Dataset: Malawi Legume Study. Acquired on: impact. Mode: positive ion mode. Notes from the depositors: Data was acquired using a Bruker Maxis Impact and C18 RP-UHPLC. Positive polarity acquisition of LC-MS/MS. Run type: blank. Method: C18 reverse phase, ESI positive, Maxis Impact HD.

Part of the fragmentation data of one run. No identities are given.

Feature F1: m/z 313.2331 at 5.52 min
m/z,INTENSITY
105.034,1086
149.059,10000
150.062,397
159.107,226
187.109,267
313.233,2661

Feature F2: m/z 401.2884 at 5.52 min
m/z,INTENSITY
96.011,392
115.958,665
123.010,470
133.968,1017
149.059,881
159.004,509
167.067,411
179.016,1194
181.127,431
184.967,450
194.930,626
195.985,470
197.014,665
207.895,392
217.033,568
219.208,509
224.045,431
228.908,431
231.071,411
257.984,842
262.913,568
265.933,548
274.879,431
329.938,724
331.096,372
331.954,431
337.100,704
337.955,587
357.963,489
369.018,665
375.057,470
382.765,470
386.953,489
399.074,704
399.308,3914
401.289,10000

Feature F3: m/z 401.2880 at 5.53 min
m/z,INTENSITY
115.959,581
123.078,561
131.066,361
134.012,561
141.017,461
160.983,421
196.023,361
197.012,882
207.026,721
213.026,641
225.071,421
233.034,501
248.967,381
252.932,381
254.982,401
261.075,621
265.949,441
266.063,441
283.010,441
283.945,441
285.059,441
300.948,561
309.948,381
312.170,461
327.959,601
329.958,501
333.906,581
356.996,601
367.441,621
368.176,641
373.965,581
377.011,601
382.019,461
399.069,441
399.305,2947
401.287,10000

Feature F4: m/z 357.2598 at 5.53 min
m/z,INTENSITY
90.976,240
105.035,226
117.998,396
127.991,282
149.054,297
154.167,240
163.076,2161
168.999,424
171.064,339
179.038,424
193.021,325
203.137,311
213.130,339
215.038,508
220.931,268
246.141,410
290.127,325
292.022,240
306.110,325
312.003,537
314.983,226
319.955,268
334.854,226
337.256,396
337.941,226
339.223,325
340.209,311
342.255,353
355.283,1342
357.262,10000

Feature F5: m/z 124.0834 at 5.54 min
m/z,INTENSITY
95.094,546
96.061,320
100.954,301
124.086,10000

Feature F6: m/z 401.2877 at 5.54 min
m/z,INTENSITY
97.102,394
117.002,407
133.970,302
135.071,433
151.983,433
159.008,407
160.054,354
175.984,341
179.010,577
182.995,341
197.017,394
207.028,367
220.021,433
224.930,367
233.077,302
240.148,302
272.025,407
275.129,289
281.031,315
316.320,289
337.101,446
340.383,315
359.209,354
360.011,328
367.185,525
368.996,302
377.000,670
378.014,328
379.968,643
381.875,538
382.010,945
393.983,354
399.140,591
399.239,302
399.308,1392
401.287,10000

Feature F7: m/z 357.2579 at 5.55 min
m/z,INTENSITY
149.057,403
163.041,426
163.076,2803
169.113,695
172.859,403
179.068,426
205.001,426
216.066,448
220.046,605
227.005,448
227.122,403
235.245,561
242.171,1009
249.068,852
288.919,448
295.056,605
297.117,516
297.925,381
299.975,605
302.230,1300
306.975,695
310.196,359
315.064,493
328.948,807
329.954,403
341.247,359
355.247,471
355.282,3564
357.263,10000

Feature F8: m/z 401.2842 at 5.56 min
m/z,INTENSITY
115.960,577
116.939,379
133.968,728
135.002,410
150.031,379
163.075,395
183.179,395
187.056,334
201.012,334
212.924,303
215.018,334
227.929,395
243.133,303
250.942,303
265.018,379
285.066,334
289.929,303
317.998,577
345.003,334
356.989,440
366.985,364
367.982,1017
369.002,592
369.031,683
371.027,319
373.174,334
377.005,1183
377.967,349
381.990,986
382.018,577
391.029,531
399.040,834
399.077,1487
399.259,714
399.305,2581
401.286,10000

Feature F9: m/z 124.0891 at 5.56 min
m/z,INTENSITY
82.065,252
83.060,1044
90.949,289
113.962,214
124.086,10000

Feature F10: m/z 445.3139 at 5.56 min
m/z,INTENSITY
101.075,660
123.078,601
128.959,1321
187.019,540
196.993,660
197.013,571
209.076,480
237.083,540
249.063,660
249.155,781
267.114,691
282.974,901
283.020,660
289.156,571
294.992,961
311.040,571
337.047,571
351.218,601
372.127,660
387.182,751
387.217,871
389.163,691
400.887,961
404.999,691
406.955,781
407.058,1081
411.058,1021
435.064,660
441.889,601
443.333,1442
445.311,10000

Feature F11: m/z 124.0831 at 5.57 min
m/z,INTENSITY
84.961,328
95.086,393
113.962,492
124.087,10000

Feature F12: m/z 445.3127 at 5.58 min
m/z,INTENSITY
101.057,649
120.997,598
132.075,649
149.013,675
178.933,416
265.188,519
273.020,701
280.888,545
286.011,728
302.177,493
302.958,571
331.119,468
369.160,416
399.249,805
407.049,571
410.863,442
417.108,623
442.691,623
443.336,857
445.312,10000

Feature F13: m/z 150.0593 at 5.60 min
m/z,INTENSITY
90.904,698
105.033,10000
106.038,698
109.040,620
135.032,1201
140.948,620
150.060,4420

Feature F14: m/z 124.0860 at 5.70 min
m/z,INTENSITY
83.060,241
99.949,307
107.061,829
124.087,10000

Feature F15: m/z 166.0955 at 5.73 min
m/z,INTENSITY
84.960,2712
105.032,718
124.033,665
124.088,10000
125.088,532
143.984,771
148.077,479
162.007,2446

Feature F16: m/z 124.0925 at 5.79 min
m/z,INTENSITY
96.081,10000
122.091,9000

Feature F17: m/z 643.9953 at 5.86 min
m/z,INTENSITY
153.091,6510
196.995,5348
243.015,6278
248.114,4186
272.140,3954
304.100,4652
315.115,4417
330.137,3722
331.178,3954
337.095,6510
346.830,5116
348.393,9304
365.131,4884
384.927,5348
394.195,6974
394.886,4652
396.895,5116
433.217,3954
456.932,7443
465.235,9304
471.056,10000
505.867,4417
525.124,3954
581.347,8371
595.982,4186
600.383,3722

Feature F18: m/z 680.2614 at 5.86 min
m/z,INTENSITY
282.962,277
337.103,4790
338.098,297
364.806,211
365.135,10000
366.136,3193
539.201,224

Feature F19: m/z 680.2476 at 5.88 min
m/z,INTENSITY
197.000,275
210.992,266
243.070,213
306.229,381
313.290,248
332.666,293
337.102,7251
338.110,310
338.145,275
339.113,381
365.133,10000
365.201,301
366.139,3333
367.140,807
390.844,204
448.360,248
515.120,204
538.520,514
539.987,328
550.025,293
577.137,231
613.782,204

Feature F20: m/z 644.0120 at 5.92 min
m/z,INTENSITY
149.055,694
154.058,978
175.094,789
178.954,694
199.011,1041
205.077,631
213.915,505
236.238,820
251.022,915
264.971,662
293.126,726
330.148,726
333.213,505
337.109,789
338.110,851
365.133,757
365.890,536
409.087,726
413.082,1956
417.082,757
423.669,851
514.870,662
519.229,505
541.732,1136
544.834,1072
568.042,631
575.342,694
582.076,820
586.062,726
609.300,536
624.065,789
625.285,536
640.283,694
642.484,536
644.013,10000

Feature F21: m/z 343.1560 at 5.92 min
m/z,INTENSITY
80.948,640
105.034,4541
106.041,640
135.081,469
137.129,363
139.112,426
163.049,363
163.074,10000
163.150,469
164.079,2751
170.994,512
181.120,661
183.156,384
197.010,469
205.041,469
207.038,363
207.215,341
235.153,363
255.318,618
282.281,490
304.993,469
317.936,426

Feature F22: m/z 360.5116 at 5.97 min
m/z,INTENSITY
105.035,2457
123.035,457
139.076,600
149.061,1515
163.074,10000
164.073,1143
194.038,571
218.051,629
219.221,857
220.098,629
263.120,457
266.176,457
278.911,657
336.999,514
343.136,514
343.274,629
345.199,829
358.149,1486

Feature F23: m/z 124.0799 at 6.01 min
m/z,INTENSITY
99.945,7404
113.967,8516
115.967,10000

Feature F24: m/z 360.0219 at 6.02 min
m/z,INTENSITY
105.031,1198
149.010,573
149.058,443
163.076,10000
164.076,521
165.083,651
177.014,859
201.015,703
202.127,573
221.107,547
235.079,443
264.939,547
287.001,677
300.256,443
301.016,547
302.143,651
307.118,573
312.918,417
330.083,677
341.177,651
348.955,625
358.172,781
358.201,859
358.268,521

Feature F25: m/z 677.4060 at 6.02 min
m/z,INTENSITY
122.994,213
203.147,213
226.978,266
267.039,244
333.958,228
337.104,4368
338.103,1088
364.158,206
365.135,10000
366.138,1301
368.160,266
502.218,213
535.142,221
536.440,236
612.841,213
675.452,206
675.850,266
677.398,1165

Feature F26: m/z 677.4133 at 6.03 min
m/z,INTENSITY
162.922,231
192.036,280
222.866,222
248.915,206
327.107,255
335.164,206
336.296,239
337.105,5122
338.102,865
344.243,239
361.178,313
361.239,222
363.440,214
365.042,214
365.093,766
365.135,10000
366.096,354
366.136,914
367.161,214
379.950,214
385.028,214
472.004,272
526.180,255
538.517,321
576.938,247
631.398,576
673.371,296
677.407,3452

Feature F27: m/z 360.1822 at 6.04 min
m/z,INTENSITY
90.976,915
95.016,599
97.070,1010
105.027,820
105.046,599
115.035,883
127.040,978
157.089,820
163.076,10000
164.072,536
176.956,726
190.017,726
191.086,1072
243.113,978
244.040,789
244.186,789
249.072,883
253.009,536
255.025,726
274.915,662
295.288,568
325.874,820
327.246,505
339.980,978
349.000,1072
358.000,1609
358.237,631
360.182,757

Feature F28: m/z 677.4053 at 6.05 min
m/z,INTENSITY
337.068,326
337.108,4856
338.110,417
365.135,10000
366.142,1208
538.508,302
631.411,260
677.410,1799

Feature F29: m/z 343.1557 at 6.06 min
m/z,INTENSITY
89.058,367
91.044,451
105.034,2020
112.929,317
137.096,367
138.063,434
140.142,284
150.059,417
157.019,267
163.075,10000
163.145,384
164.079,1119
173.133,334
183.027,518
212.963,734
282.004,300
297.175,334
301.183,417
323.083,534
325.200,267
325.247,835
326.250,601
341.359,317

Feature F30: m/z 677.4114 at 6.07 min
m/z,INTENSITY
181.106,295
184.074,537
197.015,243
201.119,234
243.099,243
256.969,234
268.259,225
296.131,424
335.166,225
337.104,4290
338.104,1170
361.931,260
364.988,269
365.078,442
365.135,10000
366.102,251
366.141,1387
420.149,321
538.518,477
547.883,217
609.670,208
631.402,243
658.227,217
677.411,2184

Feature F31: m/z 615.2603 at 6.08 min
m/z,INTENSITY
99.045,368
139.076,336
159.081,416
182.973,352
196.151,464
206.903,384
212.921,464
227.962,400
240.938,352
242.936,400
243.133,512
243.941,480
245.932,880
263.949,352
267.947,384
271.953,432
274.029,496
280.963,432
284.887,352
288.930,496
337.065,496
337.104,10000
338.120,1120
339.123,384
349.970,368
397.082,352
433.829,384
442.838,368
478.187,528
507.233,368
517.495,416
526.760,368
557.917,464
561.654,432
577.560,560
597.267,416

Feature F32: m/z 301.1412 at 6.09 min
m/z,INTENSITY
89.057,611
111.058,1029
122.024,643
139.145,836
176.104,804
201.156,740
211.041,964
212.233,579
240.131,1318
245.078,547
267.050,900
273.140,547
283.263,771
285.106,675
301.138,10000

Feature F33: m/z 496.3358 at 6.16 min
m/z,INTENSITY
87.047,922
104.104,614
141.165,751
159.189,785
184.074,4915
213.122,648
221.037,614
227.958,614
232.887,922
238.263,956
258.089,580
258.111,956
260.090,853
294.942,648
313.284,1058
324.855,717
337.091,580
338.105,682
350.103,614
369.208,990
379.207,580
403.999,614
409.039,751
411.036,1024
434.208,751
438.989,1024
443.419,1092
479.185,648
479.322,751
496.335,10000

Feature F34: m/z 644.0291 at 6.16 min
m/z,INTENSITY
100.086,3714
120.077,2284
201.130,4427
242.015,2714
256.958,3141
271.020,4141
281.066,3857
302.041,3571
303.016,2284
327.121,3427
328.910,2857
337.104,10000
338.109,5568
366.138,3284
366.173,2427
369.188,2571
385.946,3284
412.789,4427
464.248,2571
465.229,2714
476.974,2427
491.089,4568
498.976,2427
512.951,2427
518.832,2571
521.210,2714
526.278,4568
556.441,5000
560.350,5141
568.136,2571
596.160,2427
602.011,2427
609.114,4427
627.394,2857
630.915,3571
641.483,2714

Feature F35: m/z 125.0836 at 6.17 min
m/z,INTENSITY
81.043,1190
84.962,2812
125.087,10000

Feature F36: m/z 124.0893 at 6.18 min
m/z,INTENSITY
79.051,146
83.061,101
105.982,118
112.036,146
124.087,10000

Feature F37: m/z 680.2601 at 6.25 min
m/z,INTENSITY
243.093,240
336.931,222
337.103,3401
338.108,760
339.110,521
365.135,10000
366.140,1719
367.148,233
368.161,204
538.519,605
677.441,233

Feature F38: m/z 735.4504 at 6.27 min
m/z,INTENSITY
87.045,555
215.021,476
245.064,529
245.114,503
283.928,662
295.052,609
299.159,609
315.096,979
329.884,476
358.919,529
365.131,635
378.869,476
394.927,503
399.269,555
410.127,529
413.294,714
422.045,635
424.113,714
427.942,688
479.150,1005
492.892,609
536.861,635
559.888,529
559.923,503
573.022,503
593.175,820
602.359,609
608.534,609
619.383,873
627.662,529
633.220,503
645.445,793
675.254,609
689.452,2010
733.451,609
735.448,10000

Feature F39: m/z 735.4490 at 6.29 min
m/z,INTENSITY
89.047,567
115.952,726
145.008,567
151.114,839
219.967,544
224.068,453
262.112,431
312.198,635
337.102,681
365.127,1882
371.237,657
391.316,453
395.042,657
395.215,748
404.863,635
416.198,544
416.718,748
420.168,635
421.236,1270
455.083,453
463.061,771
477.179,453
519.363,1224
533.217,453
573.800,499
591.831,522
594.000,635
617.062,476
631.403,930
651.000,453
676.984,453
689.438,1973
690.451,771
731.482,453
732.505,681
735.450,10000

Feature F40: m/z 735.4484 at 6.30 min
m/z,INTENSITY
149.030,815
183.055,451
184.075,901
199.180,472
204.089,751
205.080,429
211.954,472
278.882,536
313.257,451
375.149,386
393.923,729
396.889,515
429.970,472
453.252,451
457.058,386
465.081,580
509.892,472
512.030,708
518.589,665
550.200,515
632.387,729
641.556,408
648.939,451
649.212,408
653.602,408
663.176,536
677.303,622
681.992,408
684.949,429
689.429,493
689.472,580
690.449,1373
713.034,472
719.456,472
726.209,515
735.451,10000
